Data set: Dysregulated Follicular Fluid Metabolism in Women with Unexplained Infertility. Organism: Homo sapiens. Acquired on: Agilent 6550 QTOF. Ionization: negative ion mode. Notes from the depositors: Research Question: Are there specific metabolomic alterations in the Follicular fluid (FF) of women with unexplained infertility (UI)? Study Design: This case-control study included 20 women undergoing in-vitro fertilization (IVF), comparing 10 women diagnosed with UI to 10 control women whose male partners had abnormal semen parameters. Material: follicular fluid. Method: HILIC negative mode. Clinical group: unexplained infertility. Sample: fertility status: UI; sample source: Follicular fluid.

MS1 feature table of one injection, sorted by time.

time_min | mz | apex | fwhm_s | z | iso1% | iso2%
0.35 | 275.1645 | 9.4e2 | 45 | - | - | -
0.39 | 884.0301 | 8.4e2 | 20 | - | - | -
0.39 | 834.0265 | 6.6e2 | 20 | - | - | -
0.39 | 501.0006 | 5.7e2 | 11 | - | - | -
0.41 | 609.0013 | 7.3e2 | 18 | - | - | -
0.41 | 583.0062 | 6.4e2 | 12 | - | - | -
0.41 | 914.0311 | 6.3e2 | 10 | - | - | -
0.42 | 181.0106 | 1.1e3 | 22 | - | - | -
0.42 | 270.7938 | 7.8e2 | 42 | - | - | -
0.42 | 575.0041 | 6.9e2 | 15 | - | - | -
0.42 | 718.6011 | 6.3e2 | 18 | - | - | -
0.42 | 874.0223 | 5.7e2 | 23 | - | - | -
0.44 | 266.7994 | 8.6e2 | 42 | - | - | -
0.44 | 836.0263 | 8.1e2 | 29 | - | - | -
0.44 | 908.0335 | 7.9e2 | 13 | - | - | -
0.44 | 641.0118 | 7.8e2 | 21 | - | - | -
0.44 | 484.9996 | 7.5e2 | 22 | - | - | -
0.44 | 439.2768 | 7.0e2 | 25 | - | - | -
0.46 | 647.0107 | 8.1e2 | 28 | - | - | -
0.46 | 529.0029 | 8.0e2 | 11 | - | - | -
0.46 | 628.9980 | 7.6e2 | 17 | - | - | -
0.46 | 555.0050 | 7.3e2 | 24 | - | - | -
0.46 | 118.0275 | 7.2e2 | 10 | - | - | -
0.46 | 928.0241 | 6.9e2 | 28 | - | - | -
0.46 | 968.0354 | 6.7e2 | 19 | - | - | -
0.46 | 338.9901 | 6.3e2 | 18 | - | - | -
0.46 | 551.0069 | 6.0e2 | 19 | - | - | -
0.53 | 351.1331 | 7.1e2 | 24 | - | - | -
0.53 | 278.9831 | 6.8e2 | 15 | - | - | -
0.53 | 892.0339 | 6.7e2 | 12 | - | - | -
0.53 | 814.0256 | 5.9e2 | 11 | - | - | -
0.57 | 701.0200 | 7.3e2 | 12 | - | - | -
0.57 | 862.0237 | 7.3e2 | 32 | - | - | -
0.57 | 621.0060 | 7.1e2 | 40 | - | - | -
0.57 | 940.0341 | 6.8e2 | 32 | - | - | -
0.57 | 534.9159 | 5.7e2 | 7 | - | - | -
0.58 | 111.0062 | 8.3e2 | 20 | - | - | -
0.58 | 715.0084 | 8.3e2 | 37 | - | - | -
0.58 | 859.0174 | 7.9e2 | 14 | - | - | -
0.58 | 948.0317 | 7.4e2 | 24 | - | - | -
0.58 | 442.1955 | 6.9e2 | 25 | - | - | -
0.58 | 762.0218 | 6.8e2 | 30 | - | - | -
0.58 | 370.1231 | 6.5e2 | 11 | - | - | -
0.58 | 387.0943 | 6.1e2 | 14 | - | - | -
0.60 | 282.0366 | 1.1e3 | 23 | - | - | -
0.60 | 253.0167 | 9.9e2 | 35 | - | - | -
0.60 | 775.0148 | 9.8e2 | 49 | 1 | 70 | -
0.60 | 765.0199 | 9.7e2 | 28 | - | - | -
0.60 | 679.0046 | 7.9e2 | 29 | - | - | -
0.60 | 729.0154 | 7.7e2 | 34 | - | - | -
0.60 | 171.8288 | 7.3e2 | 21 | - | - | -
0.60 | 898.0286 | 7.3e2 | 23 | - | - | -
0.60 | 687.0101 | 7.2e2 | 6 | - | - | -
0.60 | 613.0119 | 7.0e2 | 27 | - | - | -
0.60 | 980.0273 | 6.9e2 | 14 | - | - | -
0.62 | 126.0277 | 1.0e3 | 34 | - | - | -
0.62 | 307.0360 | 8.8e2 | 13 | - | - | -
0.62 | 906.0304 | 7.0e2 | 17 | - | - | -
0.62 | 546.9985 | 6.8e2 | 30 | - | - | -
0.63 | 171.0072 | 1.1e3 | 9 | - | - | -
0.63 | 847.0238 | 1.0e3 | 38 | - | - | -
0.63 | 819.0066 | 9.2e2 | 16 | - | - | -
0.63 | 771.0056 | 9.1e2 | 12 | - | - | -
0.63 | 669.0114 | 9.0e2 | 19 | - | - | -
0.63 | 665.0086 | 7.6e2 | 24 | - | - | -
0.63 | 578.9986 | 7.1e2 | 20 | - | - | -
0.63 | 633.0169 | 6.9e2 | 21 | - | - | -
0.63 | 511.0000 | 6.5e2 | 11 | - | - | -
0.63 | 461.1610 | 5.8e2 | 12 | - | - | -
0.65 | 266.9839 | 9.0e2 | 45 | - | - | -
0.65 | 617.0066 | 7.6e2 | 10 | - | - | -
0.65 | 854.0255 | 6.9e2 | 39 | - | - | -
0.65 | 920.0303 | 6.9e2 | 13 | - | - | -
0.65 | 930.0243 | 6.8e2 | 13 | - | - | -
0.65 | 990.0320 | 6.7e2 | 29 | - | - | -
0.65 | 974.0414 | 6.6e2 | 13 | - | - | -
0.73 | 931.0310 | 1.0e3 | 24 | - | - | -
0.73 | 846.0321 | 7.4e2 | 29 | - | - | -
0.73 | 601.0159 | 7.0e2 | 10 | - | - | -
0.75 | 929.0372 | 9.9e2 | 12 | - | - | -
0.75 | 677.0106 | 8.9e2 | 31 | - | - | -
0.75 | 587.0041 | 7.9e2 | 20 | - | - | -
0.75 | 154.9437 | 7.8e2 | 11 | - | - | -
0.75 | 261.0014 | 7.6e2 | 16 | - | - | -
0.75 | 934.0344 | 6.9e2 | 14 | - | - | -
0.75 | 986.0383 | 6.9e2 | 16 | - | - | -
0.75 | 434.9981 | 6.4e2 | 12 | - | - | -
0.78 | 793.0121 | 1.1e3 | 50 | - | - | -
0.78 | 588.9943 | 7.6e2 | 21 | - | - | -
0.78 | 691.0068 | 7.4e2 | 15 | - | - | -
0.78 | 910.0290 | 7.2e2 | 29 | - | - | -
0.78 | 527.0024 | 7.2e2 | 16 | - | - | -
0.78 | 960.0375 | 6.7e2 | 11 | - | - | -
0.80 | 813.0251 | 9.6e2 | 24 | - | - | -
0.80 | 295.1732 | 8.4e2 | 37 | - | - | -
0.80 | 637.0108 | 8.2e2 | 24 | - | - | -
0.80 | 309.1140 | 7.9e2 | 21 | - | - | -
0.80 | 946.0384 | 7.5e2 | 20 | - | - | -
0.80 | 868.0314 | 7.4e2 | 19 | - | - | -
0.80 | 577.0070 | 7.4e2 | 15 | - | - | -
0.80 | 368.2413 | 7.2e2 | 18 | - | - | -
0.80 | 372.0368 | 7.0e2 | 13 | - | - | -
0.80 | 982.0309 | 6.8e2 | 7 | - | - | -
0.80 | 565.0015 | 6.8e2 | 11 | - | - | -
0.82 | 228.9893 | 7.3e2 | 11 | - | - | -
0.82 | 167.8339 | 7.3e2 | 20 | - | - | -
0.82 | 902.0324 | 7.0e2 | 26 | - | - | -
0.82 | 972.0302 | 6.9e2 | 12 | - | - | -
0.83 | 171.0062 | 1.0e3 | 8 | - | - | -
0.83 | 695.0155 | 7.8e2 | 12 | - | - | -
0.83 | 217.0240 | 7.5e2 | 18 | - | - | -
0.83 | 522.9929 | 6.8e2 | 12 | - | - | -
0.83 | 730.0201 | 6.1e2 | 16 | - | - | -
0.83 | 936.0326 | 6.1e2 | 7 | - | - | -
0.85 | 110.9732 | 9.6e2 | 21 | - | - | -
0.85 | 767.0175 | 8.5e2 | 12 | - | - | -
0.85 | 926.0368 | 7.6e2 | 31 | - | - | -
0.85 | 118.0274 | 6.7e2 | 12 | - | - | -
0.85 | 125.8973 | 6.3e2 | 8 | - | - | -
0.92 | 899.0300 | 9.2e2 | 22 | - | - | -
0.92 | 599.0073 | 8.6e2 | 28 | - | - | -
0.93 | 909.0283 | 1.1e3 | 25 | - | - | -
0.93 | 771.0207 | 9.7e2 | 11 | - | - | -
0.93 | 761.0228 | 8.6e2 | 15 | - | - | -
0.93 | 452.9961 | 8.1e2 | 35 | - | - | -
0.98 | 735.4479 | 2.0e3 | 15 | - | - | -
0.98 | 803.0212 | 1.0e3 | 50 | - | - | -
0.98 | 635.0129 | 9.9e2 | 23 | - | - | -
0.98 | 659.0100 | 9.9e2 | 20 | - | - | -
0.98 | 589.0058 | 9.6e2 | 15 | - | - | -
1.04 | 757.5476 | 2.5e3 | 18 | - | - | -
1.04 | 751.0131 | 1.0e3 | 23 | - | - | -
1.04 | 645.0059 | 9.7e2 | 43 | - | - | -
1.04 | 709.0110 | 8.6e2 | 27 | - | - | -
1.04 | 695.0062 | 8.5e2 | 49 | - | - | -
1.04 | 513.0039 | 8.5e2 | 17 | - | - | -
1.04 | 609.0039 | 7.5e2 | 34 | - | - | -
1.09 | 785.0231 | 9.5e2 | 61 | - | - | -
1.09 | 649.0091 | 8.9e2 | 47 | - | - | -
1.18 | 669.0103 | 9.5e2 | 23 | - | - | -
1.28 | 782.5506 | 2.8e3 | 41 | - | - | -
1.28 | 718.5308 | 2.8e3 | 18 | - | - | -
1.28 | 481.1582 | 2.6e3 | 23 | - | - | -
1.28 | 862.5143 | 2.6e3 | 23 | - | - | -
1.35 | 870.4653 | 2.6e3 | 38 | - | - | -
1.35 | 898.4853 | 1.5e3 | 30 | - | - | -
1.35 | 875.0246 | 1.5e3 | 18 | - | - | -
1.35 | 839.0250 | 1.5e3 | 28 | - | - | -
1.35 | 837.0228 | 1.4e3 | 51 | - | - | -
1.35 | 914.6540 | 1.4e3 | 30 | - | - | -
1.35 | 807.0220 | 1.3e3 | 38 | - | - | -
1.35 | 843.0289 | 1.3e3 | 59 | - | - | -
1.35 | 779.0161 | 1.2e3 | 58 | - | - | -
1.35 | 859.0268 | 1.1e3 | 85 | - | - | -
1.40 | 896.4883 | 2.9e3 | 38 | - | - | -
1.40 | 892.4673 | 2.2e3 | 80 | - | - | -
1.40 | 384.2452 | 2.2e3 | 20 | - | - | -
1.40 | 906.5263 | 1.9e3 | 32 | 2 | 65 | -
1.40 | 979.0321 | 1.7e3 | 18 | - | - | -
1.40 | 965.0332 | 1.6e3 | 38 | - | - | -
1.40 | 931.0228 | 1.5e3 | 31 | - | - | -
1.40 | 967.0340 | 1.5e3 | 44 | - | - | -
1.40 | 909.0293 | 1.4e3 | 15 | - | - | -
1.40 | 903.5146 | 1.4e3 | 30 | - | - | -
1.40 | 899.0279 | 1.3e3 | 15 | - | - | -
1.40 | 813.0164 | 1.1e3 | 65 | - | - | -
1.40 | 791.0210 | 1.1e3 | 37 | - | - | -
1.47 | 862.6461 | 2.9e3 | 58 | 1 | 71 | 60
1.47 | 841.5906 | 2.8e3 | 28 | - | - | -
1.47 | 860.6286 | 2.7e3 | 16 | - | - | -
1.47 | 269.2086 | 2.2e3 | 24 | - | - | -
1.47 | 789.5534 | 1.9e3 | 27 | - | - | -
1.47 | 905.5238 | 1.6e3 | 30 | - | - | -
1.47 | 195.8079 | 1.4e3 | 26 | - | - | -
1.56 | 801.6030 | 2.9e3 | 46 | - | - | -
1.56 | 903.5795 | 2.7e3 | 45 | 1 | 70 | -
1.56 | 877.5654 | 2.3e3 | 53 | - | - | -
1.56 | 788.5204 | 2.0e3 | 30 | - | - | -
1.56 | 812.4669 | 1.7e3 | 23 | - | - | -
1.56 | 900.4914 | 1.4e3 | 30 | - | - | -
1.61 | 213.0191 | 2.7e3 | 40 | - | - | -
1.61 | 808.6048 | 2.6e3 | 38 | 1 | 79 | -
1.61 | 813.4612 | 2.3e3 | 38 | - | - | -
1.61 | 761.5305 | 2.3e3 | 36 | - | - | -
1.67 | 236.1022 | 2.7e3 | 40 | - | - | -
1.67 | 535.4668 | 2.4e3 | 22 | - | - | -
1.67 | 220.1437 | 2.2e3 | 33 | - | - | -
1.67 | 537.4818 | 2.1e3 | 26 | - | - | -
1.67 | 783.6308 | 2.0e3 | 38 | - | - | -
1.67 | 921.5626 | 1.7e3 | 38 | - | - | -
1.67 | 611.4297 | 1.6e3 | 23 | - | - | -
1.67 | 499.3739 | 1.4e3 | 26 | - | - | -
1.72 | 673.5202 | 2.4e3 | 41 | 1 | 60 | -
1.72 | 313.1637 | 1.8e3 | 29 | - | - | -
1.72 | 815.0206 | 1.5e3 | 137 | - | - | -
1.79 | 798.4906 | 2.9e3 | 26 | - | - | -
1.79 | 811.4622 | 2.9e3 | 41 | - | - | -
1.79 | 907.5930 | 2.8e3 | 49 | 1 | 53 | -
1.79 | 700.5201 | 2.3e3 | 90 | - | - | -
1.79 | 707.4843 | 2.2e3 | 45 | - | - | -
